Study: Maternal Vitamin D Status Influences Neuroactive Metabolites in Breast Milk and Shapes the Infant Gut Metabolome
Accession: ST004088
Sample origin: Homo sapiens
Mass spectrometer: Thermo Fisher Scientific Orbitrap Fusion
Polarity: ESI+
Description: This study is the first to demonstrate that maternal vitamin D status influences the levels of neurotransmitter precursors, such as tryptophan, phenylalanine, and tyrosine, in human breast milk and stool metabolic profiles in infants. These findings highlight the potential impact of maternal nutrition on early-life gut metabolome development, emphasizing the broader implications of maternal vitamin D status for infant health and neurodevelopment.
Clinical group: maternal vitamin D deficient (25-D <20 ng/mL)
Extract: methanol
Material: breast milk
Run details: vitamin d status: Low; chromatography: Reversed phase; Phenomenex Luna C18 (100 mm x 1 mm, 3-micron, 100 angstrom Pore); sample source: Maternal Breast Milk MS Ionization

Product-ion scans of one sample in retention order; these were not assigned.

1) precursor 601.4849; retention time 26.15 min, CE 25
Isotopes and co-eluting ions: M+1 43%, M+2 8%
ions <- data.frame(mz = c(79.084, 194.996, 197.012, 198.991, 202.078, 210.991, 212.971, 213.007, 214.007, 214.986, 215.986, 217.001, 229.001, 230.001, 230.981, 232.997, 236.022, 247.012, 252.017, 267.090, 281.106, 282.107, 283.085, 297.100, 299.080, 435.278, 449.294, 584.672, 601.486),
  intensity = c(10, 12, 98, 50, 24, 30, 11, 211, 11, 189, 19, 16, 515, 59, 25, 41, 11, 51, 20, 92, 84, 13, 66, 45, 50, 22, 19, 10, 1000))

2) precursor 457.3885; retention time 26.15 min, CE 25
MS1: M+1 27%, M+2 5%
ions <- data.frame(mz = c(150.871, 171.014, 182.817, 202.078, 251.723, 290.171),
  intensity = c(289, 1000, 354, 829, 327, 300))

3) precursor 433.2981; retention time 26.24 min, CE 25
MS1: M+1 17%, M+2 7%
ions <- data.frame(mz = c(133.086, 202.078, 213.007, 214.986, 229.001, 232.997, 247.012, 267.090, 281.105, 283.085, 297.100, 393.297, 433.298),
  intensity = c(23, 45, 36, 23, 136, 28, 40, 39, 58, 32, 30, 1000, 377))

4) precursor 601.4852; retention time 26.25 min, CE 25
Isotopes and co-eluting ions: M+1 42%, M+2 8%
ions <- data.frame(mz = c(104.944, 197.012, 198.991, 202.078, 213.007, 214.006, 214.986, 217.002, 222.007, 229.001, 230.001, 230.981, 231.017, 232.996, 236.022, 238.002, 247.012, 248.012, 248.992, 252.018, 253.018, 253.996, 267.090, 281.106, 282.108, 283.085, 297.100, 299.080, 306.100, 317.091, 318.348, 320.117, 322.096, 435.278, 449.293, 601.486),
  intensity = c(8, 88, 32, 21, 114, 14, 104, 15, 13, 354, 30, 17, 13, 67, 42, 30, 108, 7, 27, 81, 10, 11, 51, 54, 9, 38, 37, 28, 15, 12, 9, 9, 11, 22, 9, 1000))

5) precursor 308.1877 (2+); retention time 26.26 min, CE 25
ions <- data.frame(mz = c(80.001, 85.634, 92.057, 110.623, 121.369, 150.930, 150.936, 164.302, 170.275, 173.545, 176.626, 202.078, 211.460, 222.651, 259.756, 272.165, 287.736, 301.240, 322.990, 333.473, 555.012, 568.656, 568.710),
  intensity = c(323, 327, 355, 311, 363, 363, 701, 313, 355, 353, 311, 1000, 334, 337, 317, 361, 386, 318, 326, 310, 374, 461, 373))

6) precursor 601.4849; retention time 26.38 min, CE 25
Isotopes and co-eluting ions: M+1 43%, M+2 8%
ions <- data.frame(mz = c(171.186, 197.012, 198.012, 198.991, 202.078, 213.007, 214.007, 214.986, 215.986, 217.002, 222.007, 229.001, 230.002, 230.980, 232.996, 236.023, 238.002, 247.012, 248.013, 248.991, 252.018, 253.018, 267.090, 281.106, 282.108, 283.085, 284.086, 297.100, 298.103, 299.080, 300.079, 306.101, 322.095, 339.328, 532.893, 542.527),
  intensity = c(21, 226, 31, 112, 63, 351, 26, 298, 36, 26, 28, 1000, 114, 47, 179, 88, 98, 347, 25, 60, 220, 29, 170, 244, 43, 142, 26, 82, 27, 105, 23, 37, 33, 21, 21, 24))

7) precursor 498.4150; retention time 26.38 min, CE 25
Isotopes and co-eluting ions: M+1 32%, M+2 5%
ions <- data.frame(mz = c(137.008, 153.003, 155.019, 171.014, 172.014, 194.030, 221.102, 223.118, 239.113, 240.114, 389.291, 391.306, 392.308, 407.301, 457.389, 458.391, 475.399, 476.402),
  intensity = c(37, 233, 152, 797, 51, 36, 122, 69, 225, 24, 20, 159, 34, 33, 147, 44, 1000, 330))

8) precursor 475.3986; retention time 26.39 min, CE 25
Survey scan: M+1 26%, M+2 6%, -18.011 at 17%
ions <- data.frame(mz = c(153.003, 155.019, 171.014, 172.014, 178.035, 194.030, 223.118, 239.113, 240.113, 246.134, 262.129, 391.306, 392.309, 407.301, 414.322, 434.301, 457.390, 475.400),
  intensity = c(42, 148, 1000, 67, 49, 237, 69, 425, 41, 34, 89, 192, 50, 64, 47, 22, 25, 891))

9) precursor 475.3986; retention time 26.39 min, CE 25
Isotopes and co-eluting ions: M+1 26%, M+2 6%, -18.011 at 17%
ions <- data.frame(mz = c(137.008, 153.003, 154.003, 155.001, 155.019, 156.018, 171.014, 172.014, 173.011, 194.030, 202.078, 221.102, 222.103, 223.118, 224.119, 239.113, 240.114, 391.306, 392.308, 407.302, 408.305, 457.389, 458.392, 459.388, 475.400),
  intensity = c(47, 293, 31, 23, 177, 30, 1000, 145, 61, 44, 33, 100, 26, 71, 21, 230, 59, 133, 77, 24, 22, 72, 102, 21, 508))

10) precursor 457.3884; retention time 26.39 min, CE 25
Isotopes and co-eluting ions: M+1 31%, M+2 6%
ions <- data.frame(mz = c(88.076, 150.935, 202.078, 210.879, 212.762, 269.031),
  intensity = c(303, 285, 1000, 300, 347, 370))

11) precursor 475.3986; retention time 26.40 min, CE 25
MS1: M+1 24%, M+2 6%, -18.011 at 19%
ions <- data.frame(mz = c(82.944, 99.943, 137.009, 150.903, 150.933, 150.939, 153.003, 154.003, 155.000, 155.019, 157.016, 171.014, 172.014, 173.011, 186.849, 194.030, 202.078, 221.103, 223.100, 239.113, 240.114, 241.109, 345.317, 392.309, 393.306, 458.393, 459.391),
  intensity = c(58, 52, 68, 72, 112, 78, 329, 158, 232, 196, 121, 1000, 525, 655, 57, 66, 166, 108, 121, 248, 124, 144, 64, 196, 151, 122, 206))

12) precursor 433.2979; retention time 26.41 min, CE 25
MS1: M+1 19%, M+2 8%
ions <- data.frame(mz = c(197.012, 198.990, 202.078, 213.006, 214.986, 229.001, 232.996, 267.090, 281.105, 283.085, 297.100, 393.297, 433.298),
  intensity = c(34, 21, 34, 50, 41, 162, 25, 43, 56, 32, 30, 1000, 299))

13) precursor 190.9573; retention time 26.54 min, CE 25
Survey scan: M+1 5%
ions <- data.frame(mz = c(59.049, 106.904, 108.904, 149.023, 149.931, 150.933, 150.939, 167.055, 167.941),
  intensity = c(70, 35, 1000, 75, 433, 25, 23, 32, 100))

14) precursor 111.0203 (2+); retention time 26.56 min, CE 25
ions <- data.frame(mz = c(67.571, 69.045, 70.048, 79.756, 80.308, 81.390, 83.324, 85.455, 87.004, 88.004, 88.503, 96.009, 97.009, 98.512, 99.512, 100.011, 106.015, 106.080, 108.518, 111.020, 113.964, 115.964, 124.629, 131.534, 131.974, 133.975, 135.966, 138.980, 139.988, 154.990, 156.991, 168.908, 173.547, 200.490, 202.078),
  intensity = c(64, 1000, 68, 63, 63, 67, 57, 69, 141, 152, 156, 87, 730, 196, 333, 197, 233, 57, 649, 499, 123, 313, 69, 94, 101, 179, 60, 60, 67, 78, 91, 56, 79, 62, 171))

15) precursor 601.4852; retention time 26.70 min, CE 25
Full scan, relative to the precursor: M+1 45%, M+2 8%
ions <- data.frame(mz = c(115.042, 116.128, 135.846, 152.026, 197.012, 198.011, 198.991, 202.078, 211.933, 213.007, 214.006, 214.986, 215.986, 217.001, 222.007, 229.001, 230.001, 230.980, 231.016, 232.997, 236.022, 238.002, 247.012, 248.012, 248.991, 252.017, 267.090, 268.090, 281.106, 283.085, 297.101, 299.080, 317.091, 351.184, 409.433, 435.278),
  intensity = c(23, 28, 31, 27, 242, 43, 97, 79, 25, 346, 38, 348, 48, 38, 47, 1000, 100, 31, 35, 207, 81, 146, 292, 41, 69, 322, 178, 23, 260, 157, 123, 94, 31, 32, 26, 35))

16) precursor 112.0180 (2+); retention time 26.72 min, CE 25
ions <- data.frame(mz = c(54.387, 76.709, 78.999, 79.498, 87.370, 88.004, 88.503, 88.506, 89.002, 89.056, 91.006, 93.138, 94.069, 96.167, 97.010, 98.007, 99.512, 100.011, 100.510, 103.279, 115.964, 116.629, 116.962, 116.972, 117.959, 135.970, 138.108, 150.929, 150.936, 150.941, 163.070, 168.764, 202.078),
  intensity = c(100, 101, 192, 162, 104, 1000, 437, 145, 715, 114, 107, 95, 109, 96, 309, 292, 555, 260, 113, 100, 478, 107, 168, 153, 336, 172, 105, 96, 103, 96, 104, 132, 319))

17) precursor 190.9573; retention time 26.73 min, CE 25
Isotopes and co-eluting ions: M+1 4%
ions <- data.frame(mz = c(59.049, 106.904, 108.904, 149.023, 149.931, 150.932, 150.939, 167.055, 167.942, 190.957),
  intensity = c(70, 32, 1000, 96, 510, 29, 30, 40, 103, 36))

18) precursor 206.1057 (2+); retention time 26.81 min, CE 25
ions <- data.frame(mz = c(81.045, 82.396, 93.058, 95.731, 100.763, 103.773, 115.964, 116.053, 116.972, 128.966, 133.975, 141.383, 141.984, 149.557, 156.991, 163.984, 165.114, 165.991, 169.805, 173.451, 173.542, 173.621, 184.001, 202.078, 211.238, 221.403, 310.112, 319.594, 346.557),
  intensity = c(50, 54, 55, 54, 61, 50, 1000, 89, 78, 51, 359, 50, 51, 54, 362, 143, 87, 82, 50, 53, 92, 47, 407, 186, 58, 50, 65, 60, 67))

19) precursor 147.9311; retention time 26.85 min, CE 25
ions <- data.frame(mz = c(59.908, 64.927, 89.047, 96.052, 101.059, 105.954, 123.964),
  intensity = c(45, 357, 44, 50, 55, 166, 1000))

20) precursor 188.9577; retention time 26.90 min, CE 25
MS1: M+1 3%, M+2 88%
ions <- data.frame(mz = c(106.905, 147.931, 165.942, 188.958),
  intensity = c(1000, 488, 104, 77))

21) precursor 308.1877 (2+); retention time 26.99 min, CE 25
ions <- data.frame(mz = c(78.502, 79.332, 80.914, 92.305, 121.440, 123.300, 123.501, 138.429, 142.074, 173.542, 173.550, 202.078, 226.912, 239.996, 253.987, 259.488, 269.556, 274.518, 345.321, 372.567, 397.661),
  intensity = c(291, 284, 283, 347, 306, 344, 288, 290, 271, 599, 634, 1000, 296, 311, 290, 323, 317, 315, 383, 299, 314))

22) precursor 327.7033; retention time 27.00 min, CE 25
ions <- data.frame(mz = c(82.034, 89.060, 95.016, 98.984, 101.892, 110.104, 150.934, 174.992, 185.111, 202.078, 248.201, 251.001, 295.683),
  intensity = c(54, 57, 119, 1000, 47, 56, 99, 245, 55, 168, 49, 84, 66))

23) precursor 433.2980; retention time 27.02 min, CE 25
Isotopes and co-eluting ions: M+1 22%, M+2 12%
ions <- data.frame(mz = c(146.838, 197.012, 202.078, 213.007, 214.986, 229.001, 230.001, 232.996, 247.012, 248.990, 252.017, 267.091, 281.105, 283.085, 297.100, 299.080, 317.090, 393.297, 412.672, 433.298),
  intensity = c(21, 39, 63, 76, 76, 221, 29, 43, 49, 24, 40, 68, 80, 65, 57, 26, 38, 1000, 22, 521))

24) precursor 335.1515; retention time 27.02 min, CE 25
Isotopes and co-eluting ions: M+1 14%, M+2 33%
ions <- data.frame(mz = c(106.083, 174.990, 189.006, 201.166, 202.078, 207.789, 225.042, 279.089, 335.152),
  intensity = c(291, 628, 807, 277, 1000, 302, 665, 586, 642))

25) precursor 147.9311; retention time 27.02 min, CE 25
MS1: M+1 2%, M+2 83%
ions <- data.frame(mz = c(55.054, 64.927, 79.068, 101.059, 105.954, 111.044, 123.964, 144.921),
  intensity = c(54, 426, 40, 60, 118, 48, 1000, 39))

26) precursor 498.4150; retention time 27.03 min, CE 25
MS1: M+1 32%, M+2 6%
ions <- data.frame(mz = c(153.003, 155.019, 171.014, 172.014, 178.035, 194.030, 223.118, 239.113, 240.114, 246.134, 262.129, 391.306, 392.308, 407.301, 414.322, 475.400, 476.402),
  intensity = c(37, 160, 1000, 66, 50, 238, 70, 377, 39, 32, 89, 140, 30, 58, 32, 171, 51))

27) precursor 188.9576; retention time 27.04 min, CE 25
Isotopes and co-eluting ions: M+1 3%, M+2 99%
ions <- data.frame(mz = c(106.904, 147.931, 165.942, 188.957),
  intensity = c(1000, 470, 103, 86))

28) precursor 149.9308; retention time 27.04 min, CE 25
ions <- data.frame(mz = c(67.967, 125.881, 133.081),
  intensity = c(821, 1000, 822))

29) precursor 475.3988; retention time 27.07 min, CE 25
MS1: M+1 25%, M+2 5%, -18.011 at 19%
ions <- data.frame(mz = c(137.009, 150.937, 153.003, 154.003, 155.019, 156.018, 171.014, 172.014, 173.011, 178.035, 194.030, 202.078, 221.102, 222.103, 223.118, 224.118, 239.113, 240.114, 347.959, 389.291, 391.307, 392.308, 393.303, 408.303, 434.300, 435.297, 457.390, 458.392, 475.400),
  intensity = c(33, 23, 346, 43, 187, 23, 1000, 167, 98, 30, 49, 46, 167, 44, 84, 24, 292, 89, 20, 34, 145, 118, 20, 26, 26, 34, 79, 138, 677))

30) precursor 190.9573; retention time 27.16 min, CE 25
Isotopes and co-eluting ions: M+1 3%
ions <- data.frame(mz = c(59.049, 106.905, 108.904, 149.023, 149.931, 167.941, 190.957),
  intensity = c(43, 23, 1000, 37, 427, 114, 23))
